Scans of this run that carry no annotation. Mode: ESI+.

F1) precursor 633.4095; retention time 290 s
```
1) [133.0897 90]
2) [148.1111 999]
3) [240.1235 87]
4) [303.2071 452]
5) [304.2132 166]
6) [331.1943 91]
7) [333.2020 113]
8) [351.2017 102]
9) [396.1855 104]
10) [428.2215 93]
11) [452.7032 82]
12) [456.6811 82]
13) [458.2960 143]
14) [540.2758 90]
15) [588.3500 95]
16) [630.3979 93]
17) [631.3150 131]
18) [633.4010 252]
```

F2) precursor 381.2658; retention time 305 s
```
1) [105.0654 18]
2) [109.1040 20]
3) [110.9762 16]
4) [153.0229 20]
5) [171.0630 153]
6) [173.0790 31]
7) [179.1030 19]
8) [187.1523 18]
9) [203.0582 19]
10) [219.0209 20]
11) [249.1405 14]
12) [279.1438 20]
13) [301.0907 19]
14) [305.2495 19]
15) [314.2130 19]
16) [362.1978 21]
17) [373.7070 18]
18) [381.2614 999]
```

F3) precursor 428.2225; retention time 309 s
```
1) [131.0667 50]
2) [159.1173 50]
3) [187.1496 40]
4) [192.1093 54]
5) [199.1157 49]
6) [287.2531 51]
7) [293.1174 55]
8) [314.1779 55]
9) [326.2202 49]
10) [359.2120 43]
11) [367.1847 102]
12) [414.2931 46]
13) [428.2177 999]
```

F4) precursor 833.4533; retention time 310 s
```
1) [329.1471 58]
2) [354.1861 46]
3) [356.1748 52]
4) [362.7508 54]
5) [428.2183 999]
6) [429.2211 219]
7) [429.2669 70]
8) [430.2153 384]
9) [431.2068 104]
10) [462.2407 71]
11) [463.2649 46]
12) [580.2219 52]
13) [831.3599 41]
```

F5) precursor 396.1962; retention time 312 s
```
1) [104.1062 45]
2) [105.0745 37]
3) [109.0956 77]
4) [110.1036 32]
5) [117.0740 56]
6) [165.1251 36]
7) [173.1289 43]
8) [182.1071 45]
9) [263.1764 39]
10) [291.1579 40]
11) [292.1702 35]
12) [317.1582 36]
13) [339.1284 37]
14) [355.1844 50]
15) [359.2124 35]
16) [370.1783 58]
17) [381.2377 61]
18) [396.1911 999]
```

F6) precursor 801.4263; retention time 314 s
```
1) [381.1715 65]
2) [393.2336 49]
3) [394.2658 60]
4) [395.1908 89]
5) [396.1909 561]
6) [396.2438 85]
7) [397.1907 189]
8) [398.1906 164]
9) [399.1854 66]
10) [400.2091 57]
11) [427.9558 45]
12) [428.2178 999]
13) [429.2221 234]
14) [430.2150 497]
15) [431.2153 57]
16) [798.4495 49]
17) [799.4617 47]
18) [801.4277 59]
```

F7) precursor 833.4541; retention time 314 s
```
1) [428.2182 999]
2) [429.2220 309]
3) [430.2170 330]
4) [431.2182 97]
5) [463.2563 100]
```

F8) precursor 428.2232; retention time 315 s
```
1) [116.0575 37]
2) [155.0607 28]
3) [159.0767 27]
4) [174.0960 33]
5) [229.0300 33]
6) [238.1092 29]
7) [268.0320 36]
8) [283.2075 27]
9) [325.1627 24]
10) [354.1850 30]
11) [371.1314 34]
12) [372.1358 28]
13) [378.1693 26]
14) [384.7325 37]
15) [410.2121 43]
16) [411.2843 36]
17) [428.2173 999]
```

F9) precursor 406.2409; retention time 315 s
```
1) [91.0547 130]
2) [107.0846 241]
3) [121.1024 287]
4) [123.0794 291]
5) [140.1076 299]
6) [141.1088 147]
7) [149.0963 154]
8) [155.1050 261]
9) [158.1171 572]
10) [172.1329 487]
11) [190.1441 422]
12) [216.1246 206]
13) [356.1959 251]
14) [374.2086 999]
15) [375.2115 334]
16) [376.2047 407]
17) [388.2246 196]
18) [390.2216 174]
```

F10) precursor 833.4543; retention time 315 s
```
1) [260.1238 44]
2) [349.2124 41]
3) [396.1779 46]
4) [428.2158 999]
5) [428.3112 42]
6) [429.2228 318]
7) [430.2156 455]
8) [431.2158 77]
9) [433.2613 45]
10) [463.2566 218]
11) [464.2631 55]
```

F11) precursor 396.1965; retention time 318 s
```
1) [109.1123 31]
2) [141.1157 30]
3) [152.0331 47]
4) [190.0584 31]
5) [193.0504 33]
6) [278.1700 25]
7) [287.1196 24]
8) [309.1742 64]
9) [333.1787 23]
10) [351.1794 34]
11) [359.2141 31]
12) [369.1347 30]
13) [369.2021 20]
14) [393.1862 24]
15) [393.6786 34]
16) [396.1931 999]
```

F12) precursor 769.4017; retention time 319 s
```
1) [396.1919 999]
2) [397.1956 219]
3) [398.1902 259]
4) [399.1947 50]
```

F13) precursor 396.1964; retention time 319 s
```
1) [105.0722 32]
2) [169.0924 25]
3) [195.0197 27]
4) [211.1106 21]
5) [212.1266 27]
6) [291.1631 29]
7) [293.1185 21]
8) [307.1565 18]
9) [309.1770 40]
10) [315.1969 28]
11) [327.1902 28]
12) [335.1491 18]
13) [336.1433 33]
14) [338.1286 25]
15) [343.1794 36]
16) [394.2202 23]
17) [396.1909 999]
```

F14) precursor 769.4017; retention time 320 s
```
1) [396.1898 999]
2) [397.1933 260]
3) [398.1885 231]
4) [399.1856 45]
```

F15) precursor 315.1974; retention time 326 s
```
1) [129.0391 259]
2) [133.0985 178]
3) [139.0120 214]
4) [219.1446 259]
5) [271.1167 183]
6) [277.2148 232]
7) [295.2251 183]
8) [297.1776 999]
9) [298.1810 432]
10) [311.1948 254]
11) [313.1765 495]
```

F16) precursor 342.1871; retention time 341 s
```
1) [95.0831 42]
2) [120.0799 60]
3) [123.0840 46]
4) [140.1065 999]
5) [141.1080 144]
6) [157.1021 42]
7) [199.1427 50]
8) [243.1333 45]
9) [310.1406 57]
10) [323.1991 63]
```

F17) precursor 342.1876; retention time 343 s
```
1) [133.0996 78]
2) [140.1079 999]
3) [141.1101 302]
4) [153.0569 93]
5) [161.1318 55]
6) [171.0589 96]
7) [186.0790 83]
8) [215.1902 67]
9) [297.1662 94]
10) [301.1777 65]
11) [309.1528 93]
```

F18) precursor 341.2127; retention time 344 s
```
1) [124.0790 62]
2) [137.0952 60]
3) [140.1081 999]
4) [141.1091 230]
5) [153.0535 40]
6) [157.1103 54]
7) [199.1521 66]
8) [211.1425 54]
9) [227.1776 85]
10) [240.2324 47]
11) [286.8990 65]
12) [325.1497 40]
13) [339.1400 40]
14) [339.1894 151]
15) [339.2484 198]
```

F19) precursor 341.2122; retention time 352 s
```
1) [58.0322 76]
2) [140.1069 999]
3) [141.0542 90]
4) [141.1049 52]
5) [141.1321 59]
6) [305.1661 109]
7) [321.1322 86]
8) [326.2159 73]
9) [339.1897 164]
```

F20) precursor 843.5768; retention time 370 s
```
1) [307.1590 174]
2) [308.1603 95]
3) [313.1756 78]
4) [325.1721 335]
5) [326.1700 66]
6) [327.1731 49]
7) [343.1799 188]
8) [344.1846 128]
9) [470.0301 51]
10) [575.3619 999]
11) [576.3669 263]
12) [576.4783 40]
13) [577.3743 70]
14) [578.3791 42]
```

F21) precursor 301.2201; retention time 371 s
```
1) [48.9103 442]
2) [117.0686 999]
3) [121.1022 455]
4) [130.0790 455]
5) [131.0858 598]
6) [133.1020 612]
7) [145.1028 523]
8) [147.1181 516]
9) [159.1152 897]
10) [161.0953 435]
11) [161.1344 816]
12) [169.1039 700]
13) [173.1355 449]
14) [195.1192 571]
15) [199.1102 591]
16) [237.1666 523]
17) [283.2024 639]
18) [299.1958 544]
```

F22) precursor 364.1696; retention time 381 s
```
1) [112.9916 26]
2) [119.0839 28]
3) [120.0473 26]
4) [123.0798 25]
5) [140.1070 42]
6) [141.1112 20]
7) [145.0983 39]
8) [218.0538 32]
9) [223.0638 38]
10) [325.6746 49]
11) [325.7823 26]
12) [353.1749 26]
13) [361.6572 37]
14) [362.1580 46]
15) [362.1981 28]
16) [364.1654 999]
```

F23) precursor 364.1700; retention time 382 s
```
1) [140.1067 24]
2) [162.0866 38]
3) [196.0654 23]
4) [215.0917 25]
5) [325.1824 17]
6) [334.1879 21]
7) [352.6780 17]
8) [361.6585 20]
9) [362.1530 58]
10) [362.2367 28]
11) [364.1655 999]
```

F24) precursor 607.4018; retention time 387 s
```
1) [315.1927 999]
2) [316.1939 318]
3) [317.2042 104]
```

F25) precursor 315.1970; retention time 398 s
```
1) [95.0866 549]
2) [106.0835 390]
3) [121.1031 390]
4) [141.0929 999]
5) [173.0958 450]
6) [182.9774 569]
7) [187.1313 440]
8) [215.1376 460]
9) [264.1550 609]
10) [291.0536 619]
11) [313.1574 400]
```

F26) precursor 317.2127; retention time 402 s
```
1) [103.1304 241]
2) [122.1064 241]
3) [126.1322 241]
4) [131.0883 171]
5) [137.0942 221]
6) [149.1045 292]
7) [157.1009 200]
8) [179.0284 258]
9) [187.1339 217]
10) [225.1139 279]
11) [225.2222 849]
12) [226.2224 446]
13) [237.1497 241]
14) [280.2260 250]
15) [301.2152 999]
16) [315.1538 217]
17) [315.1869 504]
```

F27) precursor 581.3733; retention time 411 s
```
1) [105.0866 11]
2) [142.0595 8]
3) [155.0914 9]
4) [175.7834 9]
5) [199.1576 10]
6) [200.0986 16]
7) [214.1196 10]
8) [257.1271 9]
9) [258.1486 11]
10) [298.0956 9]
11) [299.1576 12]
12) [317.2048 9]
13) [395.1079 10]
14) [456.2738 9]
15) [469.2542 10]
16) [499.0950 10]
17) [579.1583 13]
18) [581.3684 999]
```

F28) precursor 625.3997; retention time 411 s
```
1) [172.1139 23]
2) [307.1878 16]
3) [327.1833 24]
4) [343.2081 16]
5) [351.1868 18]
6) [372.1974 24]
7) [546.2187 22]
8) [553.3045 17]
9) [604.4147 16]
10) [607.3853 16]
11) [625.3917 999]
```

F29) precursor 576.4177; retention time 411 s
```
1) [121.0626 346]
2) [133.0852 232]
3) [165.0914 322]
4) [171.0458 314]
5) [229.1602 236]
6) [233.1892 877]
7) [234.1893 283]
8) [277.2126 216]
9) [307.1509 200]
10) [360.1453 256]
11) [448.2651 267]
12) [459.1710 370]
13) [474.2728 236]
14) [518.3919 228]
15) [530.6395 232]
16) [535.3043 228]
17) [559.3801 999]
18) [560.3895 606]
```

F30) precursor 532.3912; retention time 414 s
```
1) [111.0423 145]
2) [121.0654 195]
3) [133.0880 164]
4) [149.0900 139]
5) [149.1070 135]
6) [199.0941 141]
7) [209.1159 154]
8) [217.0694 192]
9) [233.1893 364]
10) [271.1494 150]
11) [277.2180 293]
12) [321.2337 186]
13) [403.2316 364]
14) [404.2414 195]
15) [413.1943 225]
16) [515.3586 999]
17) [516.3612 471]
18) [532.3849 997]
```

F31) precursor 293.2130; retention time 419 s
```
1) [49.0159 22]
2) [95.0864 52]
3) [113.0674 26]
4) [115.0491 23]
5) [117.0695 52]
6) [133.0295 29]
7) [133.1004 22]
8) [135.1167 30]
9) [149.1359 32]
10) [159.1234 20]
11) [161.1294 21]
12) [179.1429 131]
13) [185.1376 22]
14) [233.0735 22]
15) [277.2184 137]
16) [278.2198 50]
17) [278.9240 24]
18) [293.2096 999]
```

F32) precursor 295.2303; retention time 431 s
```
1) [99.0779 75]
2) [107.0813 76]
3) [109.0994 154]
4) [135.1147 147]
5) [151.1112 174]
6) [157.1023 82]
7) [161.0999 90]
8) [161.1336 105]
9) [177.1282 110]
10) [179.1430 999]
11) [180.1451 154]
12) [195.1335 70]
13) [235.1646 67]
14) [237.1106 143]
15) [277.2164 902]
16) [278.2177 252]
17) [279.2297 97]
18) [293.2107 181]
```

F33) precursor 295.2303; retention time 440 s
```
1) [97.0633 110]
2) [105.0733 124]
3) [107.0874 121]
4) [109.1011 124]
5) [123.0905 112]
6) [129.0682 114]
7) [151.1106 228]
8) [153.1279 120]
9) [155.1061 121]
10) [161.1290 165]
11) [165.1266 185]
12) [171.1153 208]
13) [179.1417 234]
14) [207.0735 106]
15) [241.1922 140]
16) [277.2162 999]
17) [278.2184 145]
18) [279.2289 281]
```

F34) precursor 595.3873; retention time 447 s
```
1) [107.0841 69]
2) [135.0768 78]
3) [177.1308 81]
4) [199.1141 52]
5) [200.1103 78]
6) [205.0696 97]
7) [277.1850 75]
8) [320.2478 77]
9) [337.2068 103]
10) [357.1871 112]
11) [396.1840 140]
12) [475.2119 63]
13) [509.2653 54]
14) [593.3419 63]
15) [595.3818 999]
```

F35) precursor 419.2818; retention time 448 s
```
1) [112.0495 50]
2) [149.0973 70]
3) [155.0766 69]
4) [171.0595 52]
5) [197.0360 68]
6) [243.0697 70]
7) [307.2333 66]
8) [319.2325 81]
9) [321.2461 48]
10) [333.1729 57]
11) [340.1777 65]
12) [351.1718 63]
13) [361.1968 46]
14) [371.2043 50]
15) [371.2812 66]
16) [416.7355 67]
17) [417.2653 80]
18) [419.2764 999]
```

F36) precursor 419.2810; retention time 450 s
```
1) [105.0661 37]
2) [132.0612 54]
3) [140.1041 43]
4) [155.0682 105]
5) [156.0739 50]
6) [219.0326 46]
7) [264.0617 56]
8) [265.1487 55]
9) [293.1292 69]
10) [310.7466 50]
11) [317.1414 37]
12) [319.2228 58]
13) [333.1658 52]
14) [334.1789 41]
15) [365.1522 54]
16) [373.8077 42]
17) [375.6780 50]
18) [419.2774 999]
```

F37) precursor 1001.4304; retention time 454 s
```
1) [281.0989 111]
2) [299.1507 75]
3) [367.1413 138]
4) [385.1427 96]
5) [453.1790 85]
6) [467.1940 93]
7) [472.1880 114]
8) [478.2663 71]
9) [553.2510 76]
10) [554.2240 60]
11) [639.2582 88]
12) [725.3080 77]
13) [726.2928 65]
14) [729.2836 91]
15) [811.3280 155]
16) [815.3367 81]
17) [897.3577 94]
18) [1001.4232 999]
```

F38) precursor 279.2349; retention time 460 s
```
1) [105.0692 59]
2) [121.0246 80]
3) [140.1063 70]
4) [149.0226 999]
5) [150.0255 188]
6) [167.0947 67]
7) [205.0833 57]
8) [206.0948 50]
9) [243.2052 48]
10) [245.0988 69]
11) [251.2348 55]
12) [261.2224 110]
13) [262.2223 48]
14) [277.2072 98]
```

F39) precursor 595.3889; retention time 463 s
```
1) [186.0869 31]
2) [200.0992 27]
3) [271.1483 34]
4) [273.1318 36]
5) [319.2227 34]
6) [469.2403 22]
7) [509.2697 43]
8) [514.0984 39]
9) [576.1462 31]
10) [592.3154 24]
11) [592.3975 30]
12) [595.3810 999]
```

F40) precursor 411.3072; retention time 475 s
```
1) [121.0643 128]
2) [133.0839 100]
3) [159.1147 67]
4) [165.0937 67]
5) [173.1318 40]
6) [177.1210 48]
7) [177.1546 51]
8) [183.0990 41]
9) [189.0971 50]
10) [227.1319 50]
11) [271.1537 999]
12) [272.1557 120]
13) [341.2428 60]
14) [395.3278 51]
15) [397.2943 375]
16) [397.7372 51]
17) [398.3029 99]
18) [409.3419 80]
```

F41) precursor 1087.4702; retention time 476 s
```
1) [155.0683 739]
2) [173.0793 423]
3) [367.1457 413]
4) [419.2759 471]
5) [467.1868 701]
6) [539.2068 615]
7) [554.2256 605]
8) [639.2653 893]
9) [643.2631 999]
10) [644.2683 423]
11) [725.3284 509]
12) [729.2819 720]
13) [811.3148 471]
14) [813.3440 432]
15) [987.3919 384]
```

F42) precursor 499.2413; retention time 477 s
```
1) [63.0196 93]
2) [96.0426 236]
3) [105.0704 90]
4) [131.0881 135]
5) [149.0910 125]
6) [152.1066 421]
7) [180.1016 432]
8) [185.0795 130]
9) [190.0310 86]
10) [297.1608 999]
11) [298.1202 105]
12) [298.1630 116]
13) [299.1270 113]
14) [304.1318 87]
15) [382.1732 122]
16) [456.7584 84]
17) [485.3458 153]
18) [499.2343 428]
```

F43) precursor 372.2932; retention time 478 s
```
1) [105.0677 196]
2) [147.1224 266]
3) [165.0943 237]
4) [185.0470 250]
5) [227.1286 870]
6) [229.1244 246]
7) [243.0216 166]
8) [276.7567 246]
9) [293.1766 175]
10) [315.1992 175]
11) [370.2696 999]
12) [372.2893 612]
```

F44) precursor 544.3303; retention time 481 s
```
1) [135.0283 58]
2) [187.1087 61]
3) [191.1467 57]
4) [215.0860 84]
5) [215.1880 68]
6) [247.2039 64]
7) [262.1649 69]
8) [279.2900 57]
9) [290.1184 63]
10) [292.1171 68]
11) [293.1686 76]
12) [319.7686 57]
13) [334.1264 563]
14) [335.1283 148]
15) [336.1408 172]
16) [345.2216 56]
17) [503.1332 62]
18) [544.3262 999]
```

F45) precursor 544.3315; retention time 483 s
```
1) [91.0530 60]
2) [140.1102 42]
3) [159.1132 68]
4) [169.1215 67]
5) [215.0914 59]
6) [244.1376 60]
7) [283.2024 66]
8) [293.1719 59]
9) [334.1262 474]
10) [335.1353 210]
11) [336.1454 102]
12) [337.1395 40]
13) [403.2363 57]
14) [405.6977 67]
15) [432.1284 70]
16) [529.3740 44]
17) [541.3774 69]
18) [544.3234 999]
```

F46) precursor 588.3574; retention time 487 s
```
1) [123.0815 43]
2) [133.0825 99]
3) [140.1038 80]
4) [215.0867 47]
5) [234.0421 62]
6) [245.1110 49]
7) [295.1303 55]
8) [313.1526 69]
9) [330.8977 57]
10) [334.1261 999]
11) [334.1940 43]
12) [335.1295 179]
13) [336.1451 282]
14) [337.1454 132]
15) [378.1473 75]
16) [451.2997 86]
17) [526.3164 60]
18) [529.1059 72]
```

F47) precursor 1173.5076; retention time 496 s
```
1) [203.1490 45]
2) [367.1357 59]
3) [375.2465 45]
4) [453.1736 51]
5) [539.2057 72]
6) [553.2225 82]
7) [639.2501 31]
8) [640.2716 52]
9) [725.2981 48]
10) [729.2916 56]
11) [811.3406 96]
12) [869.0236 48]
13) [901.3687 64]
14) [983.3994 35]
15) [984.4146 46]
16) [987.3956 51]
17) [1069.4235 40]
18) [1173.4927 999]
```

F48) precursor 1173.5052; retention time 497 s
```
1) [155.0753 65]
2) [318.1879 68]
3) [381.1622 46]
4) [385.1538 53]
5) [468.2005 63]
6) [523.2394 69]
7) [539.2095 67]
8) [553.2306 78]
9) [557.2075 48]
10) [627.2608 53]
11) [639.2522 88]
12) [690.3264 74]
13) [729.2866 128]
14) [811.3410 53]
15) [815.3135 47]
16) [816.3298 63]
17) [897.3560 48]
18) [1173.4919 999]
```

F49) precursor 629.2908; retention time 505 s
```
1) [131.0053 74]
2) [149.0936 135]
3) [155.1065 82]
4) [165.1237 97]
5) [175.1488 71]
6) [193.0864 67]
7) [202.1300 72]
8) [205.1240 106]
9) [217.1600 72]
10) [315.1710 130]
11) [339.1994 66]
12) [404.1412 66]
13) [463.3448 68]
14) [547.3610 857]
15) [548.3626 336]
16) [549.3704 129]
17) [627.2858 899]
18) [629.2863 999]
```

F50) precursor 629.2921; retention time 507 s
```
1) [107.0859 61]
2) [117.0676 77]
3) [127.1080 62]
4) [140.1074 122]
5) [151.1125 61]
6) [184.0879 62]
7) [199.1536 71]
8) [251.2016 61]
9) [271.1443 61]
10) [340.1669 63]
11) [349.1776 82]
12) [395.1874 67]
13) [547.3598 999]
14) [548.3627 440]
15) [549.3622 134]
16) [627.2855 980]
17) [627.3976 64]
18) [629.2836 963]
```

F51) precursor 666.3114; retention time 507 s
```
1) [114.0929 56]
2) [140.1092 307]
3) [141.1123 61]
4) [142.0918 50]
5) [172.0824 53]
6) [181.0192 77]
7) [232.0861 61]
8) [362.1533 60]
9) [367.2135 65]
10) [369.2385 145]
11) [462.7883 73]
12) [540.6975 72]
13) [547.2692 93]
14) [649.3140 71]
15) [663.4677 57]
16) [664.4805 45]
17) [666.3027 999]
```

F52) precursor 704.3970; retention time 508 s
```
1) [149.0937 40]
2) [215.1413 48]
3) [236.1303 85]
4) [322.1614 38]
5) [331.1898 206]
6) [332.1884 47]
7) [343.1776 41]
8) [363.0917 39]
9) [377.2564 37]
10) [396.1922 819]
11) [397.1942 152]
12) [398.1886 362]
13) [399.1939 59]
14) [609.3156 42]
15) [624.3116 41]
16) [701.3777 41]
17) [702.3983 58]
18) [704.3901 999]
```

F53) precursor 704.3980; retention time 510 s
```
1) [109.0957 52]
2) [166.0782 49]
3) [190.1434 44]
4) [201.0625 46]
5) [236.1281 65]
6) [331.1910 117]
7) [333.2087 60]
8) [360.2173 65]
9) [396.1893 969]
10) [396.2420 66]
11) [397.1936 168]
12) [398.1900 373]
13) [520.1871 48]
14) [592.3042 70]
15) [606.3340 62]
16) [630.3621 50]
17) [702.3828 52]
18) [704.3895 999]
```

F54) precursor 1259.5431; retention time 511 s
```
1) [155.0728 53]
2) [241.1070 67]
3) [267.0724 54]
4) [327.1400 57]
5) [542.5806 52]
6) [553.2244 54]
7) [554.2285 82]
8) [639.2642 50]
9) [643.2499 89]
10) [725.2901 100]
11) [726.4209 55]
12) [729.2928 65]
13) [815.3148 86]
14) [816.3458 41]
15) [897.3572 51]
16) [984.4682 39]
17) [1069.4395 53]
18) [1259.5253 999]
```

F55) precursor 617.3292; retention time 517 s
```
1) [140.1044 281]
2) [164.0710 999]
3) [181.0970 249]
4) [183.0784 300]
5) [187.1495 291]
6) [195.1199 267]
7) [209.0958 558]
8) [212.1152 291]
9) [342.1392 267]
10) [481.2550 798]
11) [482.2610 605]
12) [503.2414 549]
13) [600.2888 361]
14) [600.4153 267]
15) [601.3032 333]
16) [604.1427 291]
17) [613.3491 267]
18) [615.3571 338]
```

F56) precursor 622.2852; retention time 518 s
```
1) [155.8179 10]
2) [173.0453 28]
3) [186.0506 10]
4) [187.0590 48]
5) [217.0726 47]
6) [230.0791 26]
7) [231.0847 11]
8) [246.0727 34]
9) [290.0996 16]
10) [318.1267 22]
11) [334.1249 31]
12) [361.2255 10]
13) [362.1597 10]
14) [379.2442 13]
15) [485.2292 32]
16) [503.2389 92]
17) [504.2410 16]
18) [622.2781 999]
```

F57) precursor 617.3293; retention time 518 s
```
1) [49.0049 134]
2) [164.0710 999]
3) [172.0487 132]
4) [181.0698 134]
5) [181.1012 159]
6) [209.0969 134]
7) [230.0824 130]
8) [236.1462 134]
9) [287.1447 250]
10) [312.0485 141]
11) [331.1746 157]
12) [375.2141 175]
13) [481.2578 510]
14) [491.1559 132]
15) [503.2452 296]
16) [600.2953 278]
17) [601.3016 193]
18) [617.3217 214]
```

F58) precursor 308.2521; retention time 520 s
```
1) [149.0099 330]
2) [191.1278 293]
3) [247.2478 225]
4) [253.1766 298]
5) [265.1909 314]
6) [289.2688 319]
7) [308.2483 999]
```

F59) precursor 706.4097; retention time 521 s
```
1) [116.0798 94]
2) [149.0946 65]
3) [269.1296 73]
4) [283.1187 84]
5) [322.1531 99]
6) [324.1115 83]
7) [331.1869 65]
8) [333.2018 106]
9) [345.2302 62]
10) [396.1925 579]
11) [397.1919 164]
12) [398.1877 281]
13) [399.1877 100]
14) [499.2110 84]
15) [592.2980 84]
16) [672.3605 73]
17) [704.3903 339]
18) [706.4054 999]
```

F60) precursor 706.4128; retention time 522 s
```
1) [149.0997 121]
2) [172.1341 114]
3) [236.1204 83]
4) [331.1930 114]
5) [333.2023 78]
6) [345.1550 74]
7) [377.2292 93]
8) [396.1927 999]
9) [397.1935 249]
10) [398.1941 373]
11) [399.1986 98]
12) [413.2638 75]
13) [535.2769 116]
14) [672.3721 118]
15) [703.4073 109]
16) [703.4833 107]
17) [704.3850 417]
18) [706.4033 855]
```

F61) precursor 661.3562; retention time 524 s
```
1) [105.0683 102]
2) [121.1018 73]
3) [140.1054 71]
4) [164.0711 999]
5) [173.0429 104]
6) [177.1076 107]
7) [183.0808 125]
8) [195.0814 85]
9) [209.0942 113]
10) [231.0859 72]
11) [274.1077 150]
12) [362.1609 129]
13) [525.2830 279]
14) [526.2891 164]
15) [529.2575 125]
16) [547.2643 183]
17) [644.3173 175]
18) [645.3257 86]
```

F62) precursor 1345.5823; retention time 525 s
```
1) [155.0686 116]
2) [156.0803 34]
3) [241.0982 35]
4) [259.1165 43]
5) [345.1677 45]
6) [539.2061 43]
7) [557.2299 31]
8) [639.2700 42]
9) [643.2598 75]
10) [695.4406 42]
11) [725.3021 50]
12) [811.3379 34]
13) [812.3478 45]
14) [815.3337 58]
15) [817.3435 40]
16) [897.3712 49]
17) [1070.4458 38]
18) [1345.5627 999]
```

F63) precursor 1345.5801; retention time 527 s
```
1) [327.1449 52]
2) [367.1348 86]
3) [453.1760 55]
4) [471.1746 51]
5) [486.1926 77]
6) [672.3583 96]
7) [674.3737 49]
8) [706.4200 46]
9) [729.2822 78]
10) [811.3496 60]
11) [812.3594 62]
12) [897.3611 99]
13) [902.3782 84]
14) [989.4173 48]
15) [1073.4355 63]
16) [1231.4327 70]
17) [1345.5681 999]
```

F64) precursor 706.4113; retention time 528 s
```
1) [115.0749 66]
2) [140.1068 128]
3) [278.1380 64]
4) [308.1754 66]
5) [333.2002 100]
6) [334.2021 58]
7) [360.2310 67]
8) [378.1741 79]
9) [396.1916 474]
10) [397.1981 198]
11) [398.1909 215]
12) [399.1908 76]
13) [413.2710 52]
14) [552.2784 72]
15) [674.3796 61]
16) [689.3919 64]
17) [704.3976 264]
18) [706.4056 999]
```

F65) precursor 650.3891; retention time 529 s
```
1) [140.1074 999]
2) [277.1798 93]
3) [319.2213 89]
4) [330.1943 92]
5) [343.1937 112]
6) [361.1894 86]
7) [446.6815 91]
8) [475.2657 101]
9) [477.7533 86]
10) [552.3103 131]
11) [554.3121 114]
12) [632.3713 175]
13) [633.3707 122]
14) [634.3772 111]
15) [636.3724 121]
16) [648.2670 118]
17) [648.3577 88]
18) [648.3990 119]
```

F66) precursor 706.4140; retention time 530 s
```
1) [140.1077 58]
2) [158.1165 66]
3) [190.1462 51]
4) [211.1451 42]
5) [322.1542 43]
6) [333.2036 113]
7) [334.2126 54]
8) [335.2166 47]
9) [341.1751 43]
10) [344.1745 44]
11) [378.1803 62]
12) [396.1917 861]
13) [397.1961 168]
14) [398.1898 233]
15) [481.2590 42]
16) [606.3198 46]
17) [703.4026 52]
18) [706.4055 999]
```

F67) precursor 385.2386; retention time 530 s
```
1) [121.0975 178]
2) [140.1077 178]
3) [153.0205 277]
4) [176.1023 182]
5) [194.1160 326]
6) [212.1363 400]
7) [254.1370 157]
8) [341.1771 264]
9) [362.0315 256]
10) [385.2348 999]
```

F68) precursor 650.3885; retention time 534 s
```
1) [140.1066 999]
2) [274.1892 105]
3) [292.2291 89]
4) [324.2199 91]
5) [342.1846 105]
6) [347.1943 155]
7) [365.2890 92]
8) [374.2068 108]
9) [502.1432 99]
10) [538.2858 120]
11) [552.3177 192]
12) [554.3159 89]
13) [615.3800 95]
14) [632.3724 108]
15) [633.3718 134]
16) [634.3718 97]
17) [647.4097 95]
18) [648.3602 112]
```

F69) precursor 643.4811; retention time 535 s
```
1) [109.1040 72]
2) [140.1051 78]
3) [146.0869 77]
4) [272.7973 79]
5) [319.2283 47]
6) [341.1783 999]
7) [342.1834 524]
8) [343.1845 105]
9) [359.1862 181]
10) [374.2124 62]
11) [416.2502 48]
12) [503.7671 71]
13) [612.4032 71]
14) [628.2982 56]
15) [640.3348 71]
16) [640.3984 83]
17) [641.3642 61]
18) [641.4601 74]
```

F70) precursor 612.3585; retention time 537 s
```
1) [131.0920 74]
2) [140.1116 65]
3) [165.1111 77]
4) [191.1416 69]
5) [197.0956 72]
6) [317.1732 77]
7) [331.2298 52]
8) [337.1553 101]
9) [341.1789 72]
10) [374.2132 111]
11) [385.2578 57]
12) [609.3341 52]
13) [609.4004 52]
14) [612.3509 999]
```

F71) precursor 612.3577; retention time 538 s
```
1) [105.0684 43]
2) [133.0621 29]
3) [147.1153 32]
4) [173.0409 47]
5) [256.1813 28]
6) [290.0985 42]
7) [314.2205 30]
8) [331.2099 29]
9) [333.1490 41]
10) [335.1528 61]
11) [335.1897 40]
12) [362.1718 30]
13) [439.2440 31]
14) [475.3008 32]
15) [493.3183 45]
16) [552.3632 36]
17) [609.3921 31]
18) [612.3506 999]
```

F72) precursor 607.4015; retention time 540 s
```
1) [106.0184 159]
2) [120.0406 174]
3) [121.0658 276]
4) [133.0831 155]
5) [140.1110 151]
6) [147.1165 174]
7) [164.0694 999]
8) [165.0907 240]
9) [236.1373 149]
10) [277.2086 264]
11) [331.1853 179]
12) [471.3303 455]
13) [475.3027 155]
14) [493.3065 183]
15) [590.3691 279]
16) [591.3692 280]
17) [605.3817 134]
18) [607.4022 453]
```

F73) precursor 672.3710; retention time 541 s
```
1) [140.1095 29]
2) [155.0662 48]
3) [162.0894 48]
4) [171.1189 41]
5) [219.0983 30]
6) [233.1153 34]
7) [250.1082 35]
8) [259.1149 39]
9) [329.1813 36]
10) [331.1887 454]
11) [332.1929 81]
12) [333.2040 30]
13) [364.1659 123]
14) [366.1621 28]
15) [533.2649 107]
16) [535.2622 57]
17) [560.2696 43]
18) [672.3645 999]
```

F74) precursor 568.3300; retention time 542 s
```
1) [217.0711 77]
2) [223.2026 65]
3) [228.1291 65]
4) [230.0797 98]
5) [233.1185 70]
6) [244.1646 70]
7) [251.1291 73]
8) [273.2180 67]
9) [275.1544 68]
10) [308.1650 65]
11) [312.1544 65]
12) [319.1824 77]
13) [449.2857 81]
14) [456.2019 75]
15) [493.2834 69]
16) [565.3444 65]
17) [566.3585 113]
18) [568.3258 999]
```

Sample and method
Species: Cyanobacteria
Instrument: maXis
Preparation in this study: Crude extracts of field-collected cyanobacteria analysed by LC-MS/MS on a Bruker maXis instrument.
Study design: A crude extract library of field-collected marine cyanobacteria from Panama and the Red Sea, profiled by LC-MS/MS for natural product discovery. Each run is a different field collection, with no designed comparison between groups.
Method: maXis LC-MS/MS
Material: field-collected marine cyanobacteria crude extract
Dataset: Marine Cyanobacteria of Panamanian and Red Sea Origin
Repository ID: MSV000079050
